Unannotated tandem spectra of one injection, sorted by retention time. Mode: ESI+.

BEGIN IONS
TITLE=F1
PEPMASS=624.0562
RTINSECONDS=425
393.9841 5
413.9912 5
415.9868 4
456.0105 4
476.0135 6
478.0060 5
540.0240 15
558.0374 8
622.0533 100
624.0648 4
END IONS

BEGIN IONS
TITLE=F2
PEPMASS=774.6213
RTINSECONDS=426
151.1489 14
184.0791 100
339.3029 33
340.3069 17
341.3034 10
591.5727 14
632.6031 15
633.6095 35
634.6006 34
635.6068 17
END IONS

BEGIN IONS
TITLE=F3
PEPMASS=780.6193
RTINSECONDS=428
146.9892 12
184.0815 100
341.3203 14
361.2901 12
362.2823 14
363.3011 14
389.3204 11
420.3351 14
593.5955 20
639.5867 15
END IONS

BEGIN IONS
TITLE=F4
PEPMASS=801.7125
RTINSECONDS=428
125.0086 6
184.0813 100
337.2907 6
340.3115 6
605.5900 7
619.5963 9
659.6216 17
660.6362 10
661.6375 13
662.6479 9
END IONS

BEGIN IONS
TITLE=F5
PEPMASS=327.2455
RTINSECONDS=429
59.9435 15
123.1175 15
181.1401 19
233.9071 24
235.8979 20
239.1514 17
256.2731 30
271.1807 15
325.2281 18
327.2468 100
END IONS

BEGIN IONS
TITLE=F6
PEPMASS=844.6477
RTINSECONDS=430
123.1227 7
184.0815 100
185.0842 10
655.6008 7
657.6183 16
658.6047 11
659.6248 43
660.6271 17
661.6467 28
662.6515 10
END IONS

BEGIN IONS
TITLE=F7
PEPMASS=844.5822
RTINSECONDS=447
184.0680 100
185.0701 15
352.2715 19
606.5388 15
656.5587 24
657.5535 19
659.5764 51
660.5772 33
661.5977 55
662.6047 41
END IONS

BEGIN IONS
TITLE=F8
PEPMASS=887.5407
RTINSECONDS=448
203.1724 18
204.1728 15
283.0119 70
341.2971 53
342.2952 15
605.5278 32
627.5206 100
628.5199 31
629.5307 38
630.5272 16
END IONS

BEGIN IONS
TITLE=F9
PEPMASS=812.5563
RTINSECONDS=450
125.0006 5
184.0761 100
185.0796 4
186.0846 4
208.0028 15
605.5698 4
627.5475 6
629.5555 16
631.5781 7
673.6201 9
END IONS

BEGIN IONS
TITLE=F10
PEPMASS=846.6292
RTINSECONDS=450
184.0758 100
265.2506 19
266.2487 20
330.9921 20
339.2947 28
605.5571 22
659.6071 83
660.6197 63
661.6190 80
662.6316 18
END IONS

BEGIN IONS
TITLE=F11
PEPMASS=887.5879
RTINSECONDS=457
269.2361 15
283.0257 52
341.3107 66
342.3150 20
603.5455 22
605.5601 18
627.5475 100
628.5546 48
629.5620 28
887.5791 21
END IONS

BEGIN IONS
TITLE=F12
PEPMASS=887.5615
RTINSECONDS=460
119.0896 24
184.0722 34
283.0158 84
341.3035 54
605.5396 32
606.5504 45
627.5316 100
628.5408 32
629.5420 51
630.5514 43
END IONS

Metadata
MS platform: maXis
Study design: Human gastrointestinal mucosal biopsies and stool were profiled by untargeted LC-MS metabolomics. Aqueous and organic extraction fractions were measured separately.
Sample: run type: blank; method: aqueous extract, maXis
Dataset: Human dataset
